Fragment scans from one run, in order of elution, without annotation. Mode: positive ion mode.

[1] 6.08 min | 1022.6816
685.4507 (100), 1022.6808 (87), 441.2675 (42), 686.4538 (39), 227.1603 (28), 469.3220 (27), 582.4104 (25), 338.2218 (19), 554.3522 (18), 451.3157 (17), 342.1941 (17), 681.4833 (16), 909.5930 (16), 1004.6705 (16), 328.1786 (16), 299.0424 (15), 356.2351 (14), 245.1730 (14), 229.1033 (14), 360.2055 (13), 182.9875 (13), 699.4613 (13), 455.2856 (12), 583.4114 (12), 173.0026 (12), 564.3994 (11), 199.1640 (11), 86.0693 (11), 443.0906 (11), 697.4406 (10), 910.6004 (10), 994.6917 (10), 682.4839 (10), 442.2701 (9), 796.5073 (9), 326.2340 (9)

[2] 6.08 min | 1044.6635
1044.6631 (100), 1041.5781 (3), 1042.5809 (2), 725.5178 (1), 1030.6472 (1), 726.5233 (1), 467.3401 (1), 707.4398 (1), 800.4815 (1)

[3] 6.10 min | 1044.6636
1044.6630 (100), 1041.5818 (1), 1042.5747 (1), 707.4293 (1)

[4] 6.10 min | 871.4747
299.2473 (100), 274.9565 (84), 573.2189 (80), 871.4759 (19), 300.2491 (19), 574.2193 (17), 256.9451 (8), 194.9863 (6), 348.9972 (5), 555.2064 (5), 301.2532 (4), 575.2236 (3), 243.2185 (3), 109.0760 (3), 275.9618 (2)

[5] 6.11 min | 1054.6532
703.4069 (100), 1052.6298 (69), 1044.6619 (67), 1054.6561 (64), 459.2250 (46), 704.4176 (40), 1045.6681 (39), 352.2415 (27), 245.1189 (26), 370.2541 (20), 483.3394 (20), 941.5697 (18), 1046.6729 (17), 328.1731 (16), 483.2873 (15), 614.3821 (14), 229.1040 (14), 705.4114 (14), 441.2666 (13), 572.3062 (12), 344.1902 (12), 1026.6683 (12), 201.1064 (11), 596.3746 (10), 501.2958 (10), 685.3881 (10), 342.1955 (10), 711.4638 (10), 713.4521 (9), 465.3252 (9), 573.3140 (9), 596.4332 (9), 526.3055 (9), 245.1723 (9), 473.2378 (8), 353.2432 (8)

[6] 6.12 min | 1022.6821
685.4508 (100), 1022.6821 (90), 441.2664 (48), 686.4538 (41), 469.3240 (33), 582.4106 (33), 227.1609 (31), 338.2241 (30), 451.3124 (24), 328.1777 (24), 356.2357 (21), 342.1947 (17), 554.3526 (17), 681.4816 (16), 909.5953 (15), 564.4003 (15), 229.1038 (15), 86.0695 (15), 1004.6710 (14), 199.1641 (13), 442.2701 (12), 697.4395 (12), 360.2054 (12), 245.1729 (12), 583.4142 (12), 201.1071 (10), 667.4399 (10), 395.2596 (9), 572.3646 (9), 470.3269 (9), 459.2774 (9), 994.6876 (9), 1005.6722 (9), 687.4580 (9), 910.5989 (8), 526.3575 (8)

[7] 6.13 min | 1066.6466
1066.6438 (100), 1048.6353 (6), 1044.6661 (4), 1049.6306 (3), 1045.6675 (3), 1062.6326 (2), 724.4665 (1), 1063.5780 (1), 1063.6324 (1), 684.4608 (1), 968.6484 (1), 729.4147 (1), 725.4756 (1), 702.4724 (1), 1050.6376 (1), 1030.6528 (1), 1047.6812 (1), 822.4782 (1), 685.4574 (1), 1031.6429 (1)

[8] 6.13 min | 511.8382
199.1643 (100), 227.1605 (84), 86.0700 (79), 328.1779 (62), 338.2224 (60), 256.2508 (54), 201.1079 (54), 356.2326 (47), 441.2662 (46), 229.1039 (44), 209.1743 (44), 102.0292 (34), 342.1949 (28), 283.2526 (26), 215.0871 (25), 132.0787 (24), 226.2004 (24), 213.1436 (23), 395.2607 (23), 245.1733 (23), 469.3259 (22), 228.1636 (22), 310.2269 (22), 185.1478 (19), 442.2690 (18), 339.2285 (17), 451.3100 (17), 413.2740 (17), 130.0266 (14), 135.0969 (14), 283.1892 (13), 255.1554 (12), 470.3283 (12), 455.2816 (12), 360.2043 (11), 84.0173 (11)

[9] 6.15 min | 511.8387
227.1604 (100), 86.0694 (92), 199.1647 (80), 201.1068 (66), 209.1738 (65), 338.2257 (57), 328.1794 (48), 441.2682 (46), 102.0298 (36), 356.2326 (34), 229.1031 (34), 342.1946 (27), 130.0276 (27), 283.2531 (27), 256.2497 (26), 469.3246 (23), 451.3141 (22), 339.2256 (20), 185.1456 (18), 395.2589 (18), 215.0869 (18), 245.1731 (17), 310.2295 (15), 84.0176 (15), 269.1733 (15), 285.1370 (13), 455.2871 (13), 442.2692 (13), 132.0797 (12), 243.1183 (12), 326.2343 (11), 360.2107 (11), 226.2034 (11), 423.2590 (11), 191.1632 (11), 228.1650 (10)

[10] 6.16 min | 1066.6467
1066.6451 (100), 1048.6271 (8), 1045.6750 (4), 1044.6578 (4), 1049.6281 (4), 1062.6661 (2), 1062.6238 (2), 724.4648 (2), 1050.6395 (2), 1063.6145 (2), 1030.6337 (1), 1022.6862 (1), 1064.6537 (1)

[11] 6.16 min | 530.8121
530.8102 (100), 474.2691 (40), 474.7689 (26), 362.1956 (24), 372.7258 (18), 409.2229 (18), 408.7193 (16), 475.2718 (12), 409.7255 (10), 373.2255 (10), 417.7217 (10), 362.6960 (9), 510.2605 (9), 86.0693 (8), 465.2634 (6), 359.7166 (6), 497.2427 (5), 418.2291 (4), 364.6902 (4), 364.7282 (4)

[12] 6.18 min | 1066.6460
1066.6456 (100), 1048.6329 (7), 1044.6613 (4), 1049.6310 (4), 724.4601 (2), 1045.6578 (2), 1063.6477 (1), 1050.6364 (1), 729.4106 (1), 1046.6731 (1), 1062.6366 (1), 730.4131 (1), 1048.5625 (1), 1030.6233 (1), 725.4661 (1), 1064.6073 (1), 1062.5981 (1)

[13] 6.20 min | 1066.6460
1066.6462 (100), 1048.6387 (6), 1049.6471 (5), 1044.6649 (3), 724.4609 (3), 1063.5647 (2), 1045.6644 (2), 1050.6511 (2), 1063.6462 (2), 729.4171 (2), 1046.6753 (1), 887.5902 (1), 1051.6649 (1), 1031.6144 (1), 685.4713 (1), 730.4205 (1), 1062.7091 (1), 1064.5493 (1), 1062.6279 (1), 684.4736 (1), 1047.6826 (1)

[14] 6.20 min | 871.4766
299.2469 (100), 573.2195 (91), 274.9576 (79), 300.2524 (20), 871.4792 (18), 574.2239 (18), 256.9480 (8), 575.2172 (6), 555.2088 (5), 275.9604 (3), 493.2560 (3), 176.9726 (2), 194.9883 (2), 243.2154 (2)

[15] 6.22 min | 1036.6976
685.4507 (100), 1036.6967 (95), 686.4538 (44), 441.2662 (44), 596.4267 (31), 483.3398 (29), 227.1606 (26), 352.2398 (25), 465.3284 (22), 328.1782 (19), 370.2517 (18), 554.3543 (17), 695.4962 (17), 342.1944 (16), 923.6112 (16), 578.4146 (14), 229.1037 (13), 1018.6848 (12), 86.0695 (12), 245.1730 (12), 360.2065 (12), 597.4282 (12), 199.1645 (11), 442.2693 (11), 711.4559 (11), 455.2820 (10), 667.4375 (10), 201.1071 (10), 687.4556 (10), 326.2344 (9), 572.3639 (9), 484.3412 (9), 459.2770 (9), 924.6161 (9), 1008.7002 (8), 1019.6874 (8)

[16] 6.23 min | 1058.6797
1058.6793 (100), 814.4966 (1)

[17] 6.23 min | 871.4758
299.2472 (100), 573.2182 (85), 274.9574 (75), 574.2211 (24), 300.2520 (17), 871.4742 (17), 256.9439 (8), 555.2086 (8), 575.2239 (6), 349.0053 (5), 176.9751 (4), 194.9868 (3), 243.2214 (3), 401.1961 (2), 123.0950 (2), 869.4760 (2), 276.9579 (2)

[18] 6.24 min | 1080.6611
1080.6605 (100), 1062.6570 (4), 1063.6537 (4), 1058.6691 (3), 1077.6375 (2), 1076.6417 (2), 1059.6805 (2), 738.4693 (2), 1064.6730 (1), 1060.6926 (1), 729.4296 (1), 1044.6367 (1), 1078.6274 (1), 983.6617 (1), 982.6600 (1)

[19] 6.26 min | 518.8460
227.1608 (100), 86.0696 (92), 328.1788 (73), 201.1072 (65), 199.1650 (64), 352.2415 (57), 370.2503 (49), 342.1942 (43), 229.1026 (40), 84.0176 (39), 102.0300 (39), 245.1718 (34), 441.2650 (33), 213.1460 (25), 324.2425 (24), 483.3406 (23), 130.0271 (21), 132.0789 (21), 215.0871 (20), 185.1480 (20), 395.2562 (19), 360.2035 (17), 228.1621 (17), 223.1907 (17), 371.2554 (16), 442.2712 (15), 200.1671 (14), 72.0526 (13), 455.2845 (12), 202.1112 (11), 326.2361 (11), 329.1796 (11), 240.2184 (11), 342.2511 (11), 413.2753 (11), 353.2466 (11)

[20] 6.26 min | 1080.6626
1080.6622 (100), 1062.6627 (5), 1058.6691 (4), 1063.6481 (4), 1077.6698 (3), 1076.6194 (3), 1064.6505 (3), 1059.6848 (2), 738.4685 (2), 1036.6842 (2), 686.4653 (2), 1044.6266 (1)

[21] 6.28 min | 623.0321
540.0045 (100), 623.0314 (84), 477.9867 (32), 558.0157 (32), 393.9644 (22), 475.9888 (21), 455.9831 (18), 413.9709 (13), 415.9653 (12), 331.9451 (11), 541.0073 (8), 351.9518 (7), 457.9800 (6), 289.9321 (6), 353.9489 (5), 269.9254 (4), 290.9164 (4), 373.9572 (4), 329.9484 (4), 291.9277 (4), 287.9379 (4), 478.9811 (4), 391.9701 (3), 395.9617 (3), 333.9387 (3), 311.9373 (3)

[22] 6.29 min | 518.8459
227.1610 (100), 86.0698 (67), 199.1638 (65), 328.1793 (56), 229.1031 (44), 201.1067 (41), 352.2402 (35), 370.2495 (29), 441.2666 (29), 102.0302 (27), 324.2445 (25), 342.1935 (22), 223.1903 (22), 245.1720 (20), 213.1429 (17), 130.0283 (16), 465.3261 (16), 296.1869 (16), 442.2693 (15), 205.1776 (14), 395.2591 (14), 185.1484 (14), 371.2527 (13), 215.0877 (13), 183.0932 (13), 84.0174 (13), 483.3445 (12), 240.2170 (12), 342.2637 (11), 326.2303 (11), 353.2433 (11), 343.2655 (11), 329.1855 (11), 132.0796 (10), 200.1668 (10), 455.2845 (10)

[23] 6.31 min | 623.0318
540.0034 (100), 623.0312 (89), 477.9845 (40), 558.0151 (30), 475.9893 (24), 393.9641 (21), 455.9829 (20), 413.9707 (15), 415.9666 (15), 331.9448 (13), 541.0079 (8), 351.9534 (7), 289.9319 (7), 353.9478 (5), 373.9576 (5), 287.9370 (5), 329.9477 (5), 457.9775 (4), 291.9279 (4), 269.9245 (4), 290.9159 (4), 125.9687 (4), 333.9397 (4), 204.9565 (4), 352.9344 (4)

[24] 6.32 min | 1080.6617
1080.6605 (100), 1062.6500 (6), 1058.6818 (3), 1063.6716 (3), 1059.6763 (1), 738.4752 (1), 1064.6476 (1), 739.4869 (1), 729.4186 (1), 1077.6654 (1), 1060.6927 (1), 1076.6580 (1), 685.4509 (1)

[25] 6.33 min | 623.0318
540.0039 (100), 623.0315 (86), 477.9860 (36), 558.0153 (31), 393.9649 (24), 475.9897 (23), 455.9822 (22), 413.9715 (15), 415.9676 (13), 331.9435 (12), 541.0052 (9), 351.9505 (8), 289.9316 (7), 457.9791 (6), 287.9364 (6), 353.9474 (5), 269.9247 (4), 290.9160 (4), 291.9269 (4), 373.9560 (4), 125.9690 (4), 395.9605 (4), 352.9362 (4), 478.9795 (4), 349.9552 (4), 311.9368 (3), 559.0156 (3)

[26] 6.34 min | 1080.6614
1080.6611 (100), 1062.6569 (5), 1063.6462 (3), 1058.6820 (3), 1076.7050 (3), 1059.6841 (2), 1064.6532 (2), 738.4726 (2), 1066.6436 (1), 1067.6317 (1), 982.6530 (1), 1077.6281 (1), 1060.6626 (1), 1074.7203 (1)

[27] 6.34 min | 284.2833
284.2824 (100), 102.0663 (12), 88.0488 (8), 121.0780 (7), 83.0615 (5), 93.0426 (5), 116.0842 (4), 95.0567 (4), 69.0429 (4), 214.2037 (4)

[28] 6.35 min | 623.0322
540.0046 (100), 623.0313 (78), 477.9852 (35), 558.0157 (34), 393.9643 (25), 475.9898 (24), 455.9842 (19), 413.9716 (13), 415.9671 (13), 331.9450 (12), 351.9514 (11), 541.0066 (9), 289.9321 (8), 269.9241 (6), 457.9792 (5), 329.9485 (5), 290.9169 (5), 125.9684 (4), 287.9358 (4), 333.9390 (4), 373.9571 (4), 353.9483 (4), 395.9579 (4), 478.9868 (4), 352.9368 (3), 309.9420 (3), 411.9740 (3), 311.9371 (3), 274.9200 (3)

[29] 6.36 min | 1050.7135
699.4663 (100), 1050.7128 (70), 455.2834 (45), 1046.6704 (33), 596.4249 (33), 342.1938 (31), 700.4689 (31), 483.3392 (26), 227.1611 (26), 352.2404 (23), 937.6300 (23), 465.3275 (20), 568.3672 (18), 370.2511 (18), 86.0697 (16), 586.3802 (16), 709.5154 (16), 578.4142 (15), 1047.6757 (15), 456.2875 (13), 597.4272 (13), 824.5428 (12), 473.2925 (12), 229.1038 (12), 360.2041 (11), 199.1642 (11), 938.6293 (11), 201.1084 (10), 245.1725 (10), 681.4567 (10), 409.2741 (10), 1032.7063 (10), 711.4529 (9), 701.4754 (9), 540.3748 (9), 1033.7081 (9)

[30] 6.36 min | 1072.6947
1072.6941 (100), 1058.6742 (1), 1068.6537 (1), 1059.6907 (1), 828.5101 (1), 1066.6495 (1), 1060.6793 (1), 1044.6520 (1)

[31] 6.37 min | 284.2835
284.2829 (100), 102.0653 (11), 95.0590 (8), 116.0842 (7), 88.0499 (6), 93.0438 (4), 83.0581 (4), 172.1521 (4), 109.0765 (4)

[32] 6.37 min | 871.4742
573.2186 (100), 299.2469 (100), 274.9571 (63), 574.2214 (24), 300.2509 (21), 871.4744 (20), 256.9448 (10), 349.0002 (6), 575.2239 (5), 555.2092 (5), 301.2513 (3), 194.9859 (2), 401.2003 (2)

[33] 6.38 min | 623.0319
540.0041 (100), 623.0314 (83), 477.9860 (39), 558.0152 (35), 393.9639 (26), 475.9894 (23), 455.9833 (22), 413.9711 (16), 415.9662 (14), 331.9444 (14), 351.9518 (11), 541.0057 (10), 289.9318 (9), 457.9799 (6), 291.9287 (6), 287.9370 (5), 125.9686 (5), 269.9242 (5), 353.9487 (5), 290.9176 (5), 373.9573 (5), 311.9380 (4), 478.9843 (4), 333.9386 (4), 395.9580 (4), 391.9688 (4), 411.9760 (4), 329.9473 (3), 274.9185 (3), 352.9382 (3), 245.9228 (3), 349.9556 (3), 559.0162 (3)

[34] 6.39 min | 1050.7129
699.4667 (100), 1050.7131 (84), 455.2831 (54), 700.4692 (47), 342.1931 (40), 596.4257 (35), 227.1601 (31), 1046.6676 (27), 483.3414 (27), 937.6274 (25), 352.2396 (20), 465.3264 (20), 709.5115 (19), 370.2500 (18), 586.3796 (17), 245.1729 (17), 199.1628 (16), 86.0698 (16), 1047.6732 (15), 824.5407 (15), 578.4180 (14), 473.2933 (14), 938.6341 (13), 1032.6965 (13), 568.3698 (13), 456.2877 (12), 229.1045 (12), 360.2047 (12), 681.4546 (12), 711.4531 (12), 597.4298 (12), 201.1065 (11), 540.3714 (10), 1033.7048 (10), 409.2748 (10), 484.3419 (9)

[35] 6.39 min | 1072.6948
1072.6938 (100), 1058.6729 (1), 1059.6804 (1), 1068.6586 (1), 959.6166 (1), 1069.6857 (1), 1060.6824 (1), 721.4460 (1)

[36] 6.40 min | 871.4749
573.2189 (100), 299.2475 (93), 274.9570 (58), 574.2233 (22), 300.2497 (17), 871.4750 (16), 256.9453 (8), 555.2053 (6), 575.2227 (5), 348.9959 (3), 493.2509 (3), 301.2543 (3), 194.9852 (2), 243.2214 (2), 401.2061 (2)

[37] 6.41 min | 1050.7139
1050.7101 (100), 685.4498 (70), 699.4649 (50), 455.2802 (39), 227.1614 (37), 441.2664 (34), 686.4517 (27), 700.4778 (26), 342.1940 (25), 1046.6674 (24), 596.4276 (21), 937.6255 (21), 497.3559 (20), 328.1771 (20), 384.2711 (19), 360.2022 (19), 709.5147 (19), 352.2412 (19), 483.3371 (18), 366.2547 (18), 610.4406 (18), 199.1638 (17), 229.1031 (16), 86.0685 (16), 465.3271 (16), 1032.6967 (16), 1047.6775 (15), 201.1051 (14), 554.3519 (14), 479.3421 (14), 824.5415 (13), 691.5042 (13), 245.1749 (12), 586.3783 (11), 442.2701 (11), 1022.7124 (11)

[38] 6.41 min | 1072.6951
1072.6941 (100), 1058.6857 (3), 1059.6807 (2), 1060.6757 (1), 828.5249 (1), 1062.6398 (1), 1068.6393 (1), 1070.6541 (1), 959.6097 (1)

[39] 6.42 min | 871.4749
299.2474 (100), 573.2185 (98), 274.9566 (72), 300.2495 (22), 574.2231 (19), 871.4741 (18), 555.2084 (9), 575.2220 (7), 256.9492 (5), 348.9935 (4), 275.9614 (3), 401.2006 (2), 243.2179 (2), 301.2504 (2)

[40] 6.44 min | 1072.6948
1072.6938 (100), 1058.6724 (2), 1059.6819 (1), 707.4316 (1), 828.5134 (1), 708.4299 (1)

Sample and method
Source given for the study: Skin microbe isolates
Instrument: impact HD
Material: culture extract of skin isolate
Extract: SPE HLB, 100% MeOH elution
Setting: human skin isolate
Medium: TSB
Data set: Human Skin Microbiome Isolates
